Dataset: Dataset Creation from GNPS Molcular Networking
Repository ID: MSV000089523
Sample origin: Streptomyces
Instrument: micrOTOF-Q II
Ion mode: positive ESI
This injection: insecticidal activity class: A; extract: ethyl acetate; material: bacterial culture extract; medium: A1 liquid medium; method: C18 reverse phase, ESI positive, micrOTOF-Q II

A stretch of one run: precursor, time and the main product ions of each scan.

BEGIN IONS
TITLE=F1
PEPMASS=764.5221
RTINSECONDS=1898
764.519 100
762.554 61
761.862 5
761.597 4
747.487 6
746.523 4
745.518 5
496.371 2
495.373 6
439.339 2
437.319 4
370.375 2
369.369 4
331.263 4
312.332 2
311.330 5
311.178 6
307.247 2
301.270 3
297.134 2
293.203 2
291.221 3
262.205 2
165.050 3
149.062 2
121.027 14
111.048 2
105.036 4
END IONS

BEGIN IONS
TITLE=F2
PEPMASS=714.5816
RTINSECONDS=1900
712.551 48
700.521 6
699.534 12
698.545 48
697.810 6
697.543 100
695.521 11
653.513 5
541.407 6
540.403 7
539.411 24
503.307 6
460.285 6
459.276 38
451.363 5
441.260 7
415.254 8
393.268 6
371.346 8
371.228 8
369.374 6
353.216 7
327.335 8
309.195 10
291.731 7
283.259 7
133.086 8
105.039 6
END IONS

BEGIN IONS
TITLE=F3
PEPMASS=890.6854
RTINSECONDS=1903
876.650 28
826.397 33
802.046 32
795.661 28
765.780 29
679.375 31
668.032 29
647.468 31
638.359 27
619.441 33
601.532 30
547.442 33
541.400 28
491.369 28
434.299 51
433.256 39
415.270 29
341.337 56
321.074 27
311.323 31
309.186 38
307.257 100
284.258 27
283.293 29
265.080 30
149.068 26
117.092 59
105.033 74
END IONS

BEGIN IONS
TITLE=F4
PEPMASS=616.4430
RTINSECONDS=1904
616.439 100
614.474 8
613.436 1
600.434 2
599.426 5
598.452 3
597.453 7
529.382 1
474.322 1
431.226 4
416.252 3
415.258 5
407.316 1
349.263 1
325.166 1
315.284 1
301.275 4
292.242 1
291.231 2
282.144 1
281.139 2
151.070 1
150.061 5
149.060 32
133.088 1
109.103 2
106.040 3
105.032 51
END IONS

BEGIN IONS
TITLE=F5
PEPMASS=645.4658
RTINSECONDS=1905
645.474 100
643.459 14
642.496 11
637.943 13
636.952 16
629.465 20
628.472 25
627.465 74
524.822 16
463.406 17
459.281 32
441.260 17
397.234 32
363.791 19
358.337 11
357.334 36
353.212 11
341.769 20
337.179 20
327.201 20
314.315 19
313.308 57
309.192 28
301.271 16
289.227 13
283.173 12
133.083 27
97.095 11
END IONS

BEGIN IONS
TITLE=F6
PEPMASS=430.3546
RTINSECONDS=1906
428.331 3
413.332 2
412.381 1
309.272 6
308.266 20
307.261 100
277.206 1
263.235 3
119.083 1
109.098 1
95.081 3
END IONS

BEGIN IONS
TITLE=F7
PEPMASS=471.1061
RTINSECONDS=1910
471.104 100
469.366 7
468.356 3
455.333 2
452.362 2
451.376 2
437.336 2
409.346 1
398.278 1
395.171 2
384.259 1
378.353 1
375.342 1
354.202 1
351.322 1
311.039 1
310.045 1
309.040 3
288.034 5
286.033 5
284.168 1
283.185 2
270.026 1
268.032 2
172.117 2
123.114 2
120.038 1
116.054 9
END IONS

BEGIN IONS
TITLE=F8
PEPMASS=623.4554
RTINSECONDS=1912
621.427 18
620.458 11
614.948 7
610.490 11
609.489 100
608.486 6
607.468 11
606.381 6
502.816 6
451.360 25
421.233 8
397.246 9
372.236 12
371.229 70
358.339 6
357.337 18
353.217 13
341.776 8
327.193 15
319.763 6
315.196 7
313.306 32
309.192 9
289.230 6
283.174 12
274.167 7
133.084 33
117.089 9
END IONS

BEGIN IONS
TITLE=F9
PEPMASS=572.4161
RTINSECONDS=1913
572.413 70
570.577 3
570.439 4
569.573 2
569.386 1
556.388 3
555.403 4
554.432 3
553.435 3
485.336 1
425.324 2
387.207 5
372.233 2
371.224 9
315.286 1
305.245 1
301.272 4
283.171 1
282.142 2
281.143 4
177.118 1
150.066 4
149.059 54
133.083 2
117.091 1
106.041 6
105.032 100
91.050 1
END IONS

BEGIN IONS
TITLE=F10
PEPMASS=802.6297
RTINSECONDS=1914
802.621 100
788.606 1
787.593 6
786.586 16
785.593 18
770.528 1
708.441 2
707.440 1
622.154 1
603.419 1
588.409 1
548.466 1
548.330 3
547.329 8
503.318 1
485.284 1
397.236 2
371.339 3
369.359 1
355.206 1
353.208 1
341.315 1
327.317 2
327.203 1
309.698 1
283.293 2
133.086 2
117.084 2
END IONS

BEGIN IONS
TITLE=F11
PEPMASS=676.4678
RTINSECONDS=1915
676.464 100
674.490 34
661.460 3
659.442 9
657.497 3
639.444 4
492.252 2
491.248 9
484.360 3
483.350 3
475.273 3
469.352 5
401.214 5
385.191 2
384.210 2
383.202 4
369.368 4
351.186 2
350.174 3
349.187 4
341.152 5
315.189 2
311.332 3
301.271 3
297.130 10
165.053 5
121.026 14
105.031 8
END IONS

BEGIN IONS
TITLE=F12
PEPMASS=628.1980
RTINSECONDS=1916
626.511 10
610.497 3
609.486 10
447.117 5
446.117 8
445.118 20
431.084 5
430.088 7
429.087 18
374.095 4
373.095 22
372.100 40
371.099 100
359.027 7
357.067 15
356.070 27
355.068 69
322.075 3
300.062 7
299.061 28
298.086 4
297.081 14
286.010 4
285.011 17
283.036 4
281.050 10
268.984 3
266.999 7
END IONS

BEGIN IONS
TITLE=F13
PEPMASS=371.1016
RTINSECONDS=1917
369.432 100
369.276 27
368.420 16
355.088 8
353.353 6
353.174 5
352.225 7
334.290 5
332.019 6
325.334 7
324.319 6
319.313 4
319.201 4
312.290 5
311.892 3
309.242 7
308.292 8
305.006 7
285.015 6
283.193 4
276.261 5
275.252 21
267.185 6
267.010 6
124.993 5
113.129 5
107.074 19
64.958 7
END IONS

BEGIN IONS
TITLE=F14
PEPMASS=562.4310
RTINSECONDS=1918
562.426 100
560.509 9
559.439 5
548.423 4
547.447 9
546.406 20
545.402 75
529.446 4
527.407 3
379.217 9
378.220 16
377.218 56
360.204 3
359.202 10
319.281 4
316.185 7
315.177 47
309.278 29
302.277 5
301.274 25
289.165 7
271.157 20
257.245 3
139.077 4
133.087 6
112.082 5
111.080 78
91.045 4
END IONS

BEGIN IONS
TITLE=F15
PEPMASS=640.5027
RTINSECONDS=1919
640.498 100
638.599 6
637.497 1
627.457 1
625.494 1
624.468 2
623.480 5
563.369 1
540.424 1
539.406 1
456.289 1
455.291 3
349.200 1
315.199 1
312.300 1
311.293 2
305.193 1
302.269 1
301.271 4
297.275 1
284.273 1
283.258 2
261.166 1
131.092 1
130.091 4
129.089 33
117.088 1
115.073 2
END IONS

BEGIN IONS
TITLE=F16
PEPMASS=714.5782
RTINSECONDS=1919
714.570 100
712.548 4
701.514 1
700.548 1
699.548 3
698.545 13
697.543 28
696.538 1
503.310 1
460.282 4
459.277 11
451.343 1
415.257 1
393.160 1
372.354 2
371.338 2
371.203 1
353.221 1
331.257 1
328.322 1
327.322 2
327.207 1
309.189 2
291.231 1
283.242 1
273.241 2
133.083 2
109.098 1
END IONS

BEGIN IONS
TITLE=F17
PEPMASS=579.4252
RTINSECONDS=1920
577.395 13
566.467 8
565.633 5
565.463 67
564.464 4
564.344 5
563.449 11
545.420 7
521.439 5
479.392 6
441.281 6
419.361 5
407.341 9
397.260 7
377.210 7
371.355 7
357.329 13
353.213 10
328.204 7
327.201 100
313.306 16
309.190 12
283.184 7
265.162 10
133.090 12
117.093 5
107.081 7
95.079 5
END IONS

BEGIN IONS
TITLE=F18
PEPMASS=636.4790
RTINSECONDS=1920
636.470 22
634.617 18
634.446 45
633.440 24
623.471 25
617.429 25
616.448 12
603.457 11
598.454 15
523.405 14
517.358 21
484.354 14
465.358 28
408.302 11
407.298 39
349.260 52
347.240 11
329.215 28
311.289 53
308.244 14
301.269 26
299.052 12
291.219 38
283.261 49
273.698 12
129.089 100
117.090 31
115.073 31
END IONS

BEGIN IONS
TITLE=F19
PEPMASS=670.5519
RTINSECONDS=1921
670.544 100
668.610 17
655.521 6
654.522 22
653.516 63
609.497 2
565.461 2
521.426 1
495.394 2
459.287 2
416.260 7
415.254 39
399.380 3
397.235 2
372.350 2
371.347 6
371.220 4
353.216 3
329.209 2
328.199 3
327.201 3
312.294 4
311.298 9
309.185 2
284.284 2
283.258 12
133.086 5
117.095 2
END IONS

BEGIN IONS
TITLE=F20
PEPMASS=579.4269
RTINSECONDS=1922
576.432 5
566.457 7
565.463 70
485.308 6
450.261 9
419.371 6
407.332 12
397.240 11
377.223 6
371.344 5
357.334 16
353.224 12
327.199 100
313.310 33
311.211 5
309.188 21
289.242 5
283.259 5
283.175 10
265.165 10
177.106 5
133.086 31
117.089 12
109.103 5
103.032 6
END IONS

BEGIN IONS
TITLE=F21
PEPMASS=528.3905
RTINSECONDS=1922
528.388 21
526.517 3
526.432 3
525.586 2
511.367 2
510.403 4
509.408 7
491.416 1
463.464 1
385.267 1
371.233 1
344.178 1
343.170 2
328.191 1
327.200 15
302.272 1
301.271 2
283.169 2
281.133 3
261.220 1
150.070 1
149.058 47
133.091 2
111.079 1
109.097 3
106.033 11
105.032 100
END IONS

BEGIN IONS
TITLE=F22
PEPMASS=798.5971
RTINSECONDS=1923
785.587 100
783.580 21
782.633 14
781.573 23
768.770 18
702.494 13
678.555 13
628.484 15
627.457 33
613.393 17
547.321 25
529.322 15
441.359 13
411.265 17
399.382 13
397.241 26
369.376 38
343.341 12
341.344 37
311.320 25
301.272 18
284.302 16
283.281 33
283.175 20
137.099 21
123.111 13
109.106 40
95.081 33
END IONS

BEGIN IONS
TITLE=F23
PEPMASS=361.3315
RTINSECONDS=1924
346.144 25
345.142 32
344.251 11
343.268 29
341.281 19
335.214 30
330.245 46
328.152 29
318.865 19
312.228 100
306.161 27
301.796 8
291.299 10
262.170 62
262.075 24
173.119 32
151.996 37
151.078 36
143.060 44
126.051 32
121.093 45
116.044 33
108.039 34
107.064 39
106.055 36
105.036 32
101.056 81
END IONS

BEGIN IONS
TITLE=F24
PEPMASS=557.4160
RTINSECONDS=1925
557.415 62
555.556 22
555.398 22
554.528 13
547.313 18
541.422 11
540.410 29
539.410 100
503.311 22
485.301 15
459.284 14
451.355 13
441.268 23
428.256 18
415.257 14
397.238 20
375.335 15
372.224 12
371.228 29
358.342 15
357.338 20
353.215 40
313.309 61
310.187 13
309.190 39
301.273 24
265.162 28
133.087 84
END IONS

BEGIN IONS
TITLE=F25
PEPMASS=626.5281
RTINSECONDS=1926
624.629 3
624.493 6
611.504 11
610.490 38
609.491 100
607.468 6
521.425 4
465.370 2
452.365 3
451.359 11
415.249 6
373.226 4
373.099 4
372.224 12
372.093 3
371.226 91
371.093 14
356.064 2
355.069 9
337.192 3
327.316 8
327.195 3
299.062 6
285.004 4
283.273 2
283.165 6
133.090 9
107.087 2
END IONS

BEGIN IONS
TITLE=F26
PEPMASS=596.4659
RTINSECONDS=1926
596.470 100
594.593 3
593.366 1
583.437 2
580.470 3
579.457 5
561.450 1
559.445 1
545.493 1
491.480 1
415.267 1
411.256 5
409.275 1
397.244 1
341.195 1
327.195 1
305.198 1
301.274 3
297.280 1
291.228 1
139.114 1
133.084 1
130.096 4
129.090 41
116.078 1
115.073 5
109.107 1
101.059 4
END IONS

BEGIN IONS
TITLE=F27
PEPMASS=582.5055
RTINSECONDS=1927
580.574 11
567.466 5
566.459 22
565.464 69
563.452 3
547.459 2
545.446 3
527.439 2
521.433 3
477.407 2
433.382 2
415.278 2
408.351 2
407.337 5
371.350 6
371.224 5
357.325 2
328.205 17
327.198 100
309.204 3
289.164 2
283.262 3
283.170 5
141.182 2
133.087 7
109.100 3
105.035 2
95.082 2
END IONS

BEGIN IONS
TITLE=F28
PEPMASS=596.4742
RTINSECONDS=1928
596.470 100
594.590 3
593.583 1
593.326 1
581.445 1
580.455 2
579.450 6
561.447 1
559.472 1
495.389 2
421.348 1
412.251 2
411.254 3
407.341 1
397.239 1
363.302 1
327.201 1
302.269 1
301.279 3
297.276 2
261.165 1
130.157 2
130.092 6
129.089 70
128.972 1
115.074 5
101.062 2
END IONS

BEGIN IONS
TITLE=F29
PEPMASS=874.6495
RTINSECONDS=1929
874.650 22
861.605 28
859.798 13
859.614 20
842.606 18
723.517 11
700.260 12
698.033 14
572.406 11
569.461 11
550.353 13
533.441 11
512.768 12
472.091 13
471.098 100
411.288 12
409.293 11
407.316 13
377.196 18
364.804 11
338.185 11
317.701 19
311.306 15
305.187 12
301.281 13
145.114 16
143.104 34
105.095 11
END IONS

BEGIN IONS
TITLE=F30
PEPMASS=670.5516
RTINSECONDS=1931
670.545 100
668.576 4
656.535 1
655.521 7
654.520 27
653.515 63
651.510 1
609.477 2
565.463 1
477.408 1
460.281 1
459.281 1
417.261 1
416.261 6
415.249 37
397.245 1
372.352 2
371.347 5
371.222 4
353.218 2
327.339 1
327.205 2
311.289 1
309.192 3
287.262 1
283.254 3
283.171 1
133.083 5
END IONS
